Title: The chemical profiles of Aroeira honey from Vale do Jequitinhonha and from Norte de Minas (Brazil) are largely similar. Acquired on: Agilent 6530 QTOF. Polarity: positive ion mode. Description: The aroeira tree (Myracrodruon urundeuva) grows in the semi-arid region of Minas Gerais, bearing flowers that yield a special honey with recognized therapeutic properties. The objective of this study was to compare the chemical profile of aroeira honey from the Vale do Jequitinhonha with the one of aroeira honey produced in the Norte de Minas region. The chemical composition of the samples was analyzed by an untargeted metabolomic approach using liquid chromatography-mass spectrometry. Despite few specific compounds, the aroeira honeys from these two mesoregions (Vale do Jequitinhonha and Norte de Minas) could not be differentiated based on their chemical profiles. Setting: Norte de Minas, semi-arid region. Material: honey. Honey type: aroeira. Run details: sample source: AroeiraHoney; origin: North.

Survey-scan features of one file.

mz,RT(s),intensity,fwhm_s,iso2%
249.045,142,2.1e3,3,-
476.185,142,2.0e3,4,-
169.008,142,2.0e3,5,-
445.089,142,1.8e3,2,-
229.118,142,1.8e3,3,-
301.016,142,1.8e3,3,-
113.963,142,1.7e3,7,-
247.130,143,3.6e3,4,-
279.039,143,2.9e3,3,-
492.169,143,2.8e3,4,-
239.016,143,1.5e3,3,-
338.145,143,1.4e3,7,-
144.981,143,1.2e3,3,-
408.150,143,1.1e3,3,-
508.164,143,5.3e3,4,-
330.118,143,3.9e3,3,-
244.118,143,3.7e3,3,-
380.156,143,3.5e3,5,-
154.133,143,3.4e3,3,-
190.107,143,3.4e3,3,-
398.166,143,3.2e3,7,-
437.057,143,3.2e3,3,-
368.155,143,3.2e3,8,-
560.208,143,3.0e3,5,-
218.103,143,3.0e3,6,-
497.057,143,2.4e3,2,-
453.027,143,2.0e3,4,-
138.055,143,1.9e3,3,-
378.139,143,1.9e3,3,-
316.993,143,1.8e3,3,-
518.199,143,1.7e3,4,-
292.138,143,1.7e3,3,-
332.966,143,1.6e3,3,-
230.102,143,1.5e3,7,-
140.964,143,1.5e3,4,-
482.189,143,1.3e3,6,-
437.176,143,1.2e3,2,-
462.170,144,5.3e3,8,-
232.121,144,4.9e3,3,-
410.165,144,4.8e3,4,-
260.113,144,4.6e3,6,-
325.072,144,4.3e3,4,-
412.182,144,4.3e3,4,-
265.051,144,4.3e3,3,-
187.018,144,4.2e3,3,-
442.192,144,3.8e3,3,-
272.965,144,3.7e3,4,-
202.071,144,3.7e3,5,-
273.106,144,3.7e3,6,-
154.086,144,3.2e3,3,-
310.147,144,3.0e3,6,-
110.071,144,2.9e3,4,-
124.991,144,2.8e3,5,-
510.182,144,2.7e3,3,-
156.069,144,2.4e3,3,-
122.060,144,2.1e3,3,-
394.170,144,2.1e3,5,-
184.097,144,2.0e3,3,-
219.048,144,1.8e3,5,-
424.180,144,1.6e3,4,-
417.150,144,1.6e3,6,-
277.051,144,1.4e3,3,-
451.156,144,1.4e3,6,-
597.109,144,1.3e3,4,-
423.163,144,1.3e3,3,-
217.089,144,1.3e3,7,-
444.163,144,1.2e3,7,-
184.060,144,1.2e3,5,-
576.213,144,1.2e3,3,-
212.094,144,1.1e3,5,-
169.027,144,1.1e3,3,-
186.969,144,5.4e3,3,-
295.011,144,5.3e3,4,-
216.980,144,5.0e3,3,-
268.103,144,4.7e3,3,-
161.029,144,4.7e3,5,-
396.151,144,4.5e3,4,-
434.165,144,3.8e3,4,-
241.081,144,3.7e3,3,-
259.039,144,3.1e3,2,-
172.061,144,3.0e3,3,-
176.969,144,2.9e3,3,-
229.029,144,2.9e3,3,-
155.023,144,2.7e3,3,-
126.948,144,2.7e3,7,-
656.250,144,2.7e3,4,-
422.166,144,2.6e3,4,-
152.024,144,2.5e3,4,-
114.055,144,2.4e3,4,-
198.969,144,2.3e3,4,-
650.249,144,2.3e3,4,-
102.056,144,2.2e3,5,-
449.002,144,2.0e3,3,-
183.049,144,2.0e3,3,-
140.986,144,2.0e3,4,-
167.023,144,1.9e3,3,-
392.157,144,1.8e3,5,-
170.081,144,1.8e3,7,-
432.166,144,1.4e3,4,-
116.071,144,1.4e3,8,-
439.155,144,1.4e3,5,-
602.226,144,1.3e3,5,-
156.958,144,1.3e3,2,-
168.068,144,1.3e3,7,-
101.008,144,1.1e3,8,-
547.146,145,5.3e3,3,-
204.088,145,4.8e3,2,-
370.586,145,4.8e3,2,-
293.083,145,4.8e3,4,-
337.023,145,4.7e3,4,-
261.029,145,4.0e3,5,-
364.098,145,3.8e3,2,-
434.121,145,3.7e3,3,-
187.080,145,3.5e3,4,-
525.667,145,3.3e3,2,-
433.019,145,2.5e3,4,-
118.050,145,2.4e3,3,-
264.076,145,2.3e3,5,-
632.241,145,2.2e3,6,-
392.153,145,1.4e3,4,-
349.072,145,1.4e3,3,-
540.225,145,1.3e3,4,-
304.103,145,1.2e3,4,-
243.017,145,1.2e3,7,-
558.235,145,1.1e3,5,-
452.125,145,4.9e3,2,-
776.234,145,4.4e3,3,-
695.207,145,4.0e3,2,-
211.070,145,3.2e3,2,-
857.258,145,3.1e3,3,-
704.710,145,2.7e3,2,-
516.161,145,2.3e3,5,-
295.113,145,2.1e3,4,-
430.156,145,2.1e3,4,-
738.149,145,2.0e3,2,-
729.157,145,2.0e3,2,-
305.077,145,1.7e3,4,-
703.198,145,1.6e3,3,-
784.221,145,1.6e3,3,-
444.629,145,1.4e3,4,-
384.083,145,1.2e3,9,-
140.023,146,1.8e3,5,-
614.228,146,1.7e3,4,-
785.224,146,1.5e3,2,-
938.787,146,1.4e3,2,-
768.240,146,1.3e3,4,-
1019.317,146,1.1e3,3,-
191.541,146,3.8e3,7,-
648.236,146,3.0e3,5,-
146.024,146,2.6e3,7,-
132.066,146,2.6e3,6,-
131.020,146,1.3e3,3,-
192.046,147,4.1e3,3,-
221.033,147,3.1e3,3,-
161.068,147,2.9e3,4,-
182.997,147,2.6e3,7,-
173.029,147,2.5e3,3,-
275.087,147,1.3e3,4,-
689.295,147,1.3e3,3,-
102.092,147,1.9e3,3,-
297.024,147,1.6e3,3,-
282.575,147,1.4e3,4,-
487.178,148,3.5e3,6,-
129.054,148,3.5e3,9,-
204.087,148,3.4e3,11,-
345.103,148,1.6e3,7,-
182.536,148,1.5e3,6,-
767.228,148,1.4e3,5,-
635.179,148,5.2e3,7,-
180.086,148,4.3e3,6,-
311.074,148,3.4e3,5,-
364.088,148,3.3e3,5,-
155.027,148,3.0e3,4,-
469.169,148,2.9e3,11,-
687.180,148,2.8e3,5,-
489.100,148,2.7e3,4,-
344.089,148,2.2e3,5,-
125.060,148,2.0e3,7,-
425.112,148,1.6e3,4,-
455.117,148,1.5e3,4,-
398.043,148,1.2e3,5,-
125.023,149,4.7e3,8,-
259.083,149,4.3e3,5,-
137.060,149,4.2e3,7,-
605.176,149,4.1e3,6,-
515.145,149,3.2e3,4,-
101.023,149,3.1e3,6,-
137.021,149,2.7e3,8,-
307.011,149,2.6e3,3,-
434.622,149,2.0e3,3,-
133.061,149,2.0e3,4,-
103.039,149,1.8e3,10,-
131.049,149,1.8e3,6,-
775.246,149,1.5e3,6,-
236.062,149,1.5e3,6,-
261.097,149,1.4e3,6,-
256.081,149,1.4e3,3,-
379.033,149,1.4e3,6,-
198.096,149,1.2e3,6,-
275.067,149,1.2e3,4,-
385.104,149,1.1e3,4,-
195.065,149,3.9e3,6,-
119.050,149,3.4e3,5,-
291.039,149,3.0e3,5,-
185.041,149,2.6e3,5,-
217.048,149,2.1e3,5,-
453.163,149,1.6e3,4,-
157.050,149,1.4e3,8,-
585.204,149,1.2e3,3,-
163.039,150,5.3e3,6,-
282.118,150,5.1e3,5,-
107.050,150,5.1e3,6,-
205.051,150,4.8e3,3,-
247.082,150,4.7e3,7,-
161.061,150,4.5e3,5,-
405.140,150,4.1e3,4,-
361.154,150,4.1e3,7,-
351.108,150,4.0e3,4,-
121.029,150,4.0e3,6,-
153.055,150,3.8e3,7,-
290.095,150,3.1e3,5,-
649.220,150,3.0e3,8,-
121.064,150,2.8e3,7,-
361.084,150,2.7e3,5,-
186.076,150,2.4e3,14,-
919.292,150,2.3e3,6,-
759.250,150,2.0e3,6,-
175.040,150,1.8e3,7,-
143.033,150,1.8e3,10,-
811.272,150,1.7e3,6,-
213.079,150,1.7e3,7,-
685.193,150,1.5e3,4,-
973.322,150,1.4e3,4,-
197.083,150,1.3e3,9,-
317.086,150,1.1e3,4,-
631.220,150,1.1e3,8,-
1081.347,150,1.1e3,4,-
179.036,150,1.1e3,5,-
189.055,150,5.2e3,5,-
901.282,150,4.7e3,5,-
147.045,150,4.7e3,6,-
369.117,150,4.3e3,4,-
613.196,150,3.6e3,6,-
243.086,150,3.5e3,7,-
113.024,150,2.8e3,8,-
1063.335,150,2.7e3,5,-
187.060,150,2.3e3,4,-
173.044,150,2.3e3,6,-
891.298,150,2.3e3,4,-
141.055,150,2.1e3,8,-
423.153,150,1.7e3,3,-
112.047,150,1.5e3,6,-
1225.389,150,1.3e3,4,-
657.203,150,1.3e3,3,-
167.069,150,1.2e3,4,-
151.073,150,1.1e3,6,-
218.104,150,1.1e3,3,-
559.167,151,5.0e3,5,-
565.176,151,2.7e3,5,-
105.070,151,1.7e3,6,-
387.126,151,1.7e3,5,-
495.147,151,1.5e3,3,-
883.269,151,1.2e3,5,-
179.071,151,3.0e3,6,-
721.220,151,2.9e3,5,-
421.136,151,2.9e3,7,-
703.206,151,2.5e3,5,-
523.141,151,2.1e3,5,-
200.063,151,1.5e3,4,-
674.207,151,1.2e3,5,-
829.237,151,1.2e3,2,-
116.108,152,4.8e3,4,-
296.133,152,2.8e3,6,-
294.119,152,2.7e3,6,-
636.184,152,2.1e3,7,-
292.121,152,1.8e3,6,-
617.169,152,1.4e3,5,-
666.246,152,3.8e3,9,-
296.136,152,3.0e3,5,-
1319.411,152,2.8e3,5,49
797.233,152,2.0e3,7,-
1481.462,152,1.7e3,5,-
100.075,152,1.6e3,3,-
230.101,152,1.3e3,7,-
1643.509,152,1.2e3,3,-
1157.359,153,3.6e3,6,32
687.174,153,3.2e3,4,-
849.240,153,1.3e3,5,-
162.113,153,4.2e3,4,-
708.226,153,3.0e3,5,-
471.189,153,2.3e3,6,-
292.125,153,1.8e3,8,-
250.130,153,1.4e3,5,-
426.162,153,1.2e3,4,-
653.190,154,3.1e3,11,-
453.175,154,1.5e3,4,-
667.248,154,1.4e3,7,-
374.166,154,5.3e3,6,-
232.120,154,4.0e3,5,-
687.214,154,3.7e3,8,-
434.162,154,3.7e3,4,-
852.267,154,3.2e3,8,-
117.055,154,3.2e3,11,-
348.127,154,3.2e3,8,-
382.169,154,2.5e3,6,-
210.078,154,2.4e3,4,-
166.056,154,2.2e3,5,-
848.254,154,1.9e3,9,-
444.169,154,1.9e3,6,-
370.585,154,1.7e3,6,-
686.703,154,1.5e3,5,-
336.167,154,1.4e3,3,-
1091.329,154,1.2e3,5,-
368.115,155,4.0e3,13,-
622.169,155,3.4e3,9,-
274.075,155,2.9e3,4,-
428.174,155,2.7e3,3,-
304.103,155,2.6e3,5,-
228.088,155,2.4e3,4,-
1014.320,155,2.3e3,6,-
110.069,155,2.1e3,9,-
525.656,155,2.0e3,9,-
558.238,155,1.8e3,6,-
225.125,155,1.7e3,3,-
1010.304,155,1.6e3,11,-
412.180,155,1.5e3,12,-
929.280,155,1.4e3,6,-
775.219,155,1.4e3,5,-
290.123,155,1.3e3,4,-
696.712,155,1.2e3,7,-
767.730,155,1.2e3,7,-
1262.393,155,1.2e3,3,-
856.243,155,1.2e3,5,-
244.117,155,1.2e3,4,-
350.144,155,1.1e3,3,-
420.164,155,5.2e3,4,-
280.104,155,4.4e3,3,-
298.115,155,4.0e3,2,-
286.093,155,3.9e3,5,-
606.190,155,3.8e3,4,-
361.161,155,3.7e3,9,-
435.637,155,3.5e3,6,-
452.174,155,3.4e3,7,-
414.150,155,3.4e3,3,-
853.252,155,2.9e3,8,-
532.639,155,2.9e3,9,-
129.063,155,2.8e3,2,-
198.111,155,2.2e3,4,-
202.108,155,2.0e3,3,-
302.137,155,2.0e3,6,-
523.210,155,1.9e3,4,-
1175.369,155,1.9e3,7,-
184.073,155,1.7e3,6,-
1015.303,155,1.7e3,7,-
1027.300,155,1.5e3,9,-
138.057,155,1.3e3,10,-
234.134,155,1.2e3,6,-
1019.312,156,3.0e3,5,-
947.288,156,2.2e3,4,-
444.624,156,1.8e3,6,-
1100.335,156,1.7e3,7,-
1181.360,156,1.5e3,4,-
1091.835,156,1.1e3,3,-
1013.317,156,4.5e3,7,-
687.719,156,2.5e3,8,-
114.092,156,2.3e3,8,-
531.137,156,1.4e3,4,-
866.248,157,1.9e3,7,-
487.186,157,1.7e3,9,-
526.150,157,1.5e3,8,-
1182.375,157,1.1e3,6,-
1020.328,157,4.7e3,5,-
235.167,157,4.0e3,2,-
1280.402,157,3.5e3,4,-
1102.355,157,1.3e3,5,-
1289.390,157,1.3e3,2,-
516.662,158,3.9e3,8,-
1063.264,158,3.3e3,4,-
1117.331,158,2.7e3,6,-
257.148,158,2.4e3,3,-
1047.294,158,1.9e3,3,-
1272.402,158,1.7e3,6,-
901.212,158,1.6e3,10,-
1361.930,158,1.3e3,4,-
644.237,158,4.7e3,4,-
337.022,158,3.1e3,16,-
1361.424,158,1.9e3,4,-
1083.268,158,1.2e3,2,-
849.267,159,3.0e3,7,-
602.229,159,1.8e3,6,-
865.246,159,3.6e3,9,-
688.217,159,1.3e3,3,-
1198.357,159,1.3e3,6,-
613.164,160,3.9e3,4,-
1190.370,160,3.7e3,6,-
597.187,160,3.0e3,4,-
578.219,160,2.8e3,5,-
439.052,160,2.6e3,6,-
871.249,160,2.6e3,9,-
1271.392,160,2.4e3,3,-
